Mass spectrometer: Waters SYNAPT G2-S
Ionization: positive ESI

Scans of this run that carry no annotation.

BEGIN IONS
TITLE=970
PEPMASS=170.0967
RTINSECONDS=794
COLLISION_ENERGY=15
104.050 85
167.070 100
END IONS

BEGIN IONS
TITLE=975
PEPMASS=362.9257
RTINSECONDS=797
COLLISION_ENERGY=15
186.062 70
205.096 33
273.881 35
329.101 100
END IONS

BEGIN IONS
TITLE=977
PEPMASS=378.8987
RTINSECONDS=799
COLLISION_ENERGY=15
125.862 50
144.055 30
186.106 31
192.975 42
194.027 72
207.162 28
214.100 28
218.955 52
234.015 44
235.122 35
241.047 48
258.900 26
265.127 35
277.108 100
279.736 48
289.798 30
295.339 31
308.005 31
340.155 31
361.874 46
376.709 61
END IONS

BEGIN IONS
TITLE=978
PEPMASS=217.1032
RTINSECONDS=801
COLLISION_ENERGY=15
121.068 72
134.073 39
137.922 53
155.077 42
162.029 75
175.087 100
205.091 58
210.017 44
END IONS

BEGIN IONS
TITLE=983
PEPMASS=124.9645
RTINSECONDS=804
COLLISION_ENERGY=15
100.779 100
END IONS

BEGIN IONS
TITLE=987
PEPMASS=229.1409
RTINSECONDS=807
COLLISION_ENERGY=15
105.002 35
105.945 32
116.939 53
128.944 27
130.886 27
130.897 58
132.900 41
142.086 60
146.918 25
150.935 27
150.947 36
171.956 33
173.131 42
182.971 33
229.142 100
END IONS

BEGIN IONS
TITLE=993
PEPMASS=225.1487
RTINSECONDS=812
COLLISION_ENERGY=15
100.894 8
100.958 13
101.951 100
102.924 11
104.863 49
109.064 12
126.931 9
127.072 17
130.080 15
140.966 16
143.920 8
149.098 8
150.068 8
150.101 9
154.121 13
160.876 12
161.129 10
162.069 8
189.072 19
192.050 9
195.100 27
225.148 25
END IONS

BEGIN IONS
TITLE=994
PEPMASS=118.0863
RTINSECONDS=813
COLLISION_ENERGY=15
113.965 100
118.086 72
END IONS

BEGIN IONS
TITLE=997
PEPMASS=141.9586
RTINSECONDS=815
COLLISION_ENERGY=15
100.955 63
103.449 40
123.887 41
126.260 100
END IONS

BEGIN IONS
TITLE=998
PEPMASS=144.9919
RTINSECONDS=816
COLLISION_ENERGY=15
103.957 100
END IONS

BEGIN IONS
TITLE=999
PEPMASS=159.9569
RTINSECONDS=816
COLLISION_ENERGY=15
103.008 60
114.960 86
147.057 43
157.093 100
END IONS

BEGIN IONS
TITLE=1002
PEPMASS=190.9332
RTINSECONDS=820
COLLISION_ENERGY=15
107.048 48
111.969 26
114.962 23
114.986 13
123.966 100
132.923 30
175.113 24
END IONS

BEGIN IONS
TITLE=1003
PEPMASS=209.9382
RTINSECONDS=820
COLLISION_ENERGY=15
119.085 27
121.066 45
124.971 79
126.964 31
127.887 29
127.954 65
130.941 29
132.905 96
135.082 37
145.904 29
150.915 100
152.910 31
154.962 67
159.079 31
END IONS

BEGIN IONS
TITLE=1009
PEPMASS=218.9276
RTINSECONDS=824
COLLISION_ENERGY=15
114.934 62
114.959 44
115.969 29
116.977 23
117.935 21
118.918 55
120.954 29
131.920 100
133.912 55
136.989 26
138.960 44
150.042 35
151.009 27
161.096 33
164.083 24
165.901 29
169.029 24
END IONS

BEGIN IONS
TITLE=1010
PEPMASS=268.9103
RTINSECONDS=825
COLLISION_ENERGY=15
130.907 17
132.904 54
133.904 15
148.922 100
149.906 47
150.902 19
150.910 27
150.917 23
151.921 31
166.934 30
167.915 27
170.020 11
173.915 10
187.088 20
189.945 15
190.862 10
192.914 14
213.035 11
213.789 10
229.789 12
239.207 13
239.290 14
END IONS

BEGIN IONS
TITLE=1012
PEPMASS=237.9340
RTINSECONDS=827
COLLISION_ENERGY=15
114.960 32
116.952 20
132.905 100
133.912 70
134.900 27
149.905 35
149.908 68
150.917 86
151.902 42
151.921 34
166.987 26
168.919 49
171.863 21
175.117 46
181.004 27
181.982 26
195.909 20
201.885 23
204.833 24
206.870 21
225.870 44
227.880 25
END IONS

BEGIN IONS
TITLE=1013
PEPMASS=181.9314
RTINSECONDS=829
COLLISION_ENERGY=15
100.956 100
105.004 37
126.091 80
140.954 46
END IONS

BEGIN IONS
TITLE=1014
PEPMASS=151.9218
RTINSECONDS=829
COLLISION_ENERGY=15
110.060 36
113.964 100
116.817 42
126.057 36
END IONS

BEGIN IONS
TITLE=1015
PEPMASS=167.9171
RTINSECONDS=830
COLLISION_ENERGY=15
112.956 100
113.961 31
120.994 54
124.087 57
END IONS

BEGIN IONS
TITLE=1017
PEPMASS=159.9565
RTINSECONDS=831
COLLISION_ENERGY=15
103.009 60
113.242 81
115.572 40
117.044 40
127.181 49
141.446 100
END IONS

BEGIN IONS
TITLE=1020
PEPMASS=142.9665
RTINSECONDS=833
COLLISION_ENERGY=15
111.078 100
113.027 49
END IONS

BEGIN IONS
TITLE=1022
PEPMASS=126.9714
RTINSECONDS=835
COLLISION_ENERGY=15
127.038 100
END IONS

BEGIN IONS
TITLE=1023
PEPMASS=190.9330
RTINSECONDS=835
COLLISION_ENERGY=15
101.943 35
107.050 100
119.086 57
131.962 34
132.907 43
134.925 42
150.913 25
151.910 48
152.876 36
153.910 39
162.918 36
183.188 38
END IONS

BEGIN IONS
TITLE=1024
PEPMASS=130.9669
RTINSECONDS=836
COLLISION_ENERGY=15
113.964 100
END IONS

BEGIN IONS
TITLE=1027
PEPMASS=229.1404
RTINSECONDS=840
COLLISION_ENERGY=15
100.948 11
116.950 11
118.041 31
131.920 11
132.079 11
132.904 100
133.911 26
141.992 14
142.085 11
142.929 13
144.868 12
148.916 12
150.915 95
151.146 19
154.064 11
156.013 21
173.931 20
175.921 13
189.870 24
191.939 21
207.877 16
229.139 13
END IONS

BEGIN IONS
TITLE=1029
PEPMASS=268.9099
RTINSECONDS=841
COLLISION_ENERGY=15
132.904 53
132.925 8
142.875 8
143.031 18
148.917 10
148.921 33
149.907 100
150.913 49
151.945 9
166.934 39
167.881 13
168.925 10
170.914 8
172.859 9
184.942 11
186.061 15
190.868 8
192.913 18
196.924 10
210.924 8
212.869 10
214.877 23
END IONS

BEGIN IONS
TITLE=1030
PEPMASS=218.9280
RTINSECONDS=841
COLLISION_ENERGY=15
105.983 42
115.970 61
116.951 43
116.976 44
118.919 47
128.064 50
128.894 61
132.902 61
133.053 53
133.910 35
133.914 81
136.047 67
141.932 58
159.952 81
186.858 75
187.876 100
END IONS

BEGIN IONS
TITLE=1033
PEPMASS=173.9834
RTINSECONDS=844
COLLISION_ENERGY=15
100.930 42
113.950 44
113.966 38
141.871 33
144.083 100
152.906 33
END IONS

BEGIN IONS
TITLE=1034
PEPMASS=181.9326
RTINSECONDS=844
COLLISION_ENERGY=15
100.955 100
131.087 100
END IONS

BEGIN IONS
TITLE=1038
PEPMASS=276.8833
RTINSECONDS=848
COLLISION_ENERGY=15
116.930 26
123.002 17
128.874 12
132.903 50
133.906 18
133.912 100
134.901 11
134.922 20
148.908 13
149.907 58
149.922 15
149.972 14
150.915 35
151.921 23
152.067 21
167.916 19
169.891 23
195.066 12
195.911 54
201.048 61
216.822 12
220.902 17
END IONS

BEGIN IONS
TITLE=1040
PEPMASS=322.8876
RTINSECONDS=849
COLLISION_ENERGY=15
125.872 69
159.041 54
173.867 69
173.970 63
180.890 47
185.835 60
195.897 47
197.860 69
201.886 96
202.895 70
204.831 90
206.826 67
207.878 85
215.862 85
215.868 100
216.858 47
227.860 56
235.853 43
239.874 63
254.842 56
266.839 58
277.321 49
END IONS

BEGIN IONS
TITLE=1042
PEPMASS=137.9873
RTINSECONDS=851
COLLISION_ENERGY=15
134.660 100
END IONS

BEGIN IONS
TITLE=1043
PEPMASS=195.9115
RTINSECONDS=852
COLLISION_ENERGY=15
134.830 65
134.938 100
136.864 25
137.978 31
END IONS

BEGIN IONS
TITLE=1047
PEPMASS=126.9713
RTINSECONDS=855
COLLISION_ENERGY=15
126.530 100
END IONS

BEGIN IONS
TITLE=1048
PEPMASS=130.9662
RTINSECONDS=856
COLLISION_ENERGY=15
106.063 86
106.293 70
117.962 100
END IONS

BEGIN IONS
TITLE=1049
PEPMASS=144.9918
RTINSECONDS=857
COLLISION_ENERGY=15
144.103 83
145.099 100
END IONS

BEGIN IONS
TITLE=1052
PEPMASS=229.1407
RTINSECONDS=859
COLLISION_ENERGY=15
114.960 9
115.965 28
115.970 4
118.055 15
129.901 17
132.903 100
134.900 11
144.874 11
149.902 17
150.914 98
168.102 13
168.926 18
177.938 21
180.906 10
184.900 18
184.948 10
187.124 21
188.100 9
190.936 15
194.978 19
197.045 44
229.142 43
END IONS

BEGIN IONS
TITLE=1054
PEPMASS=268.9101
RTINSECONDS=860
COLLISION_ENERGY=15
109.982 27
117.962 44
128.872 58
132.900 80
132.907 47
148.924 81
150.915 43
166.932 100
166.936 71
167.913 34
167.918 63
174.903 50
184.945 50
192.909 40
195.085 36
202.797 35
206.822 28
210.885 42
210.938 36
212.867 27
241.070 27
266.064 32
END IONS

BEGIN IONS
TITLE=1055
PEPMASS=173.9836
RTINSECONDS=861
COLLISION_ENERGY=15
100.933 53
115.081 47
119.048 87
121.029 39
130.060 45
138.112 100
144.079 37
145.076 50
END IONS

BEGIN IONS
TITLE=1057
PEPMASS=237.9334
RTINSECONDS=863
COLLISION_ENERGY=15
102.943 37
114.877 17
130.976 19
132.905 88
133.903 46
133.913 100
134.882 36
134.913 18
134.918 42
136.929 25
136.990 49
139.931 18
149.907 22
150.918 60
151.913 23
151.921 29
167.917 48
170.167 19
177.903 43
177.962 29
193.018 41
204.830 31
END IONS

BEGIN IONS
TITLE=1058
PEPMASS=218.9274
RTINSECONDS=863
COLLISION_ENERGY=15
114.960 22
115.944 20
116.954 81
118.919 24
119.974 22
121.064 42
131.083 23
131.925 20
132.905 39
133.913 19
138.063 22
143.074 47
143.954 35
145.068 26
150.917 30
151.110 38
151.921 100
152.075 34
162.129 26
191.941 24
193.121 23
END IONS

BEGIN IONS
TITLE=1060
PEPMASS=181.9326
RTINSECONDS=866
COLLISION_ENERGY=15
120.954 53
144.863 63
154.064 59
164.100 100
END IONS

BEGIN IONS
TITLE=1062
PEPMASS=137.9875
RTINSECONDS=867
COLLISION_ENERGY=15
106.347 100
END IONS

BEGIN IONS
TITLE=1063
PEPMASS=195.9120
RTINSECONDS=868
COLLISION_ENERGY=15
108.960 86
113.951 100
114.933 89
136.904 50
138.963 75
150.915 82
END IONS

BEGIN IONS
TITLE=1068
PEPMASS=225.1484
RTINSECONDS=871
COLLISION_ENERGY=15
107.047 12
114.090 8
130.909 19
132.905 83
133.109 7
133.856 9
149.908 100
150.905 13
150.915 23
150.920 11
152.905 8
153.070 14
165.126 9
167.917 25
168.917 19
169.852 12
177.094 6
187.079 10
190.928 18
190.934 20
199.764 6
225.148 39
END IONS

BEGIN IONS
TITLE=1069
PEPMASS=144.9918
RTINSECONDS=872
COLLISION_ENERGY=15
145.103 100
END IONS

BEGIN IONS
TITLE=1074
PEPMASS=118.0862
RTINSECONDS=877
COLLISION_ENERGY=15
118.089 100
END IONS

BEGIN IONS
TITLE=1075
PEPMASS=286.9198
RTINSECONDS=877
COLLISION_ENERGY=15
130.977 26
132.904 23
140.069 18
144.866 29
145.025 17
148.921 40
155.895 18
163.921 30
166.931 46
186.934 22
201.823 31
203.888 20
209.871 100
209.877 24
209.936 41
210.877 44
227.880 61
229.877 42
246.909 36
249.146 21
250.906 32
281.802 26
END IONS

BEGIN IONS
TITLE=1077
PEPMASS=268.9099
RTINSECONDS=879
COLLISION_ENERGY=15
118.922 24
132.903 37
132.907 87
133.905 17
139.831 26
143.857 28
149.906 100
150.183 32
150.914 47
166.935 18
173.851 36
176.990 22
182.939 18
192.912 38
194.924 19
196.069 23
198.932 35
204.258 36
210.880 33
228.892 41
250.998 18
254.228 18
END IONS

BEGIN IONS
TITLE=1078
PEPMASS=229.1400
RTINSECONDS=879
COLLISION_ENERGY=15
115.968 25
116.949 17
124.968 15
128.995 28
130.909 13
132.904 100
136.931 19
148.923 18
149.906 42
150.905 11
150.913 74
150.917 41
151.927 14
152.042 34
168.923 57
171.224 13
213.055 20
END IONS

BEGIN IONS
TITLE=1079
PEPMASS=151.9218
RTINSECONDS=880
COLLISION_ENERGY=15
113.030 100
113.901 94
END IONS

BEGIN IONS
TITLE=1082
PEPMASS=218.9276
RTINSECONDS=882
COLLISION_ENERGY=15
118.920 64
121.964 100
122.916 20
132.905 21
133.914 32
134.943 21
135.078 20
139.005 42
142.931 40
145.192 22
149.066 91
150.088 24
151.916 23
151.927 21
156.882 25
167.920 21
187.801 21
191.928 24
201.259 26
204.083 24
END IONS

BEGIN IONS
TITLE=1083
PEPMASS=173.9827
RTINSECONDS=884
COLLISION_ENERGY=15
101.942 42
114.917 42
114.937 39
117.056 100
118.926 49
121.055 58
END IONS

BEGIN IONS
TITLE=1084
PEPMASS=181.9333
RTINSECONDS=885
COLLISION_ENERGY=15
110.965 56
114.958 100
124.051 64
128.004 80
END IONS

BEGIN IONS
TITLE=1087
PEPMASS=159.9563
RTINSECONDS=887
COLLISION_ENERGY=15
105.427 55
155.342 71
156.627 100
END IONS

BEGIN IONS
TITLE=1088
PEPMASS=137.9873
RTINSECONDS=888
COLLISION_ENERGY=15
101.919 37
126.064 100
END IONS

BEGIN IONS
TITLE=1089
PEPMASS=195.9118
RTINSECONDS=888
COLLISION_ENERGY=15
120.992 100
137.059 60
145.838 75
149.062 38
END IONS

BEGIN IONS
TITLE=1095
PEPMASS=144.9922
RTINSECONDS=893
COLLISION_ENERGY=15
115.054 100
117.072 87
127.978 54
END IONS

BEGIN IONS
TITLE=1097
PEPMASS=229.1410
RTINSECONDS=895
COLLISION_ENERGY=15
100.953 12
115.964 14
130.903 19
130.911 9
132.904 100
132.943 9
149.906 26
150.916 47
158.048 14
171.937 12
172.868 11
174.127 19
175.849 12
202.925 14
207.171 35
213.919 9
225.948 22
229.144 30
END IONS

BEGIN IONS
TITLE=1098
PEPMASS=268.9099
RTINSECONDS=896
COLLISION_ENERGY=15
121.992 25
132.905 100
133.913 76
140.000 17
148.924 61
150.916 56
151.196 23
157.898 18
164.101 25
166.940 18
167.036 24
167.918 19
176.962 47
184.942 19
191.106 20
192.870 30
198.893 20
210.878 22
210.884 31
229.890 41
241.071 22
261.802 18
END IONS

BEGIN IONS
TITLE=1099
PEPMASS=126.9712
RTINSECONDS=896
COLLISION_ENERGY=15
109.026 100
115.954 100
END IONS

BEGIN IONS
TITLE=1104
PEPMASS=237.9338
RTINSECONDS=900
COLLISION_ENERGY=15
106.072 21
121.010 21
125.062 14
128.894 16
129.068 14
132.903 64
133.101 17
133.902 61
133.910 31
133.914 41
134.912 14
149.906 15
151.922 100
153.911 29
156.889 17
169.864 24
177.898 17
178.908 21
187.899 27
195.911 31
204.832 19
219.135 23
END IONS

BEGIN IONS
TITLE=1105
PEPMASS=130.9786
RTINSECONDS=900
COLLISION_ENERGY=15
113.962 38
116.056 100
128.052 83
END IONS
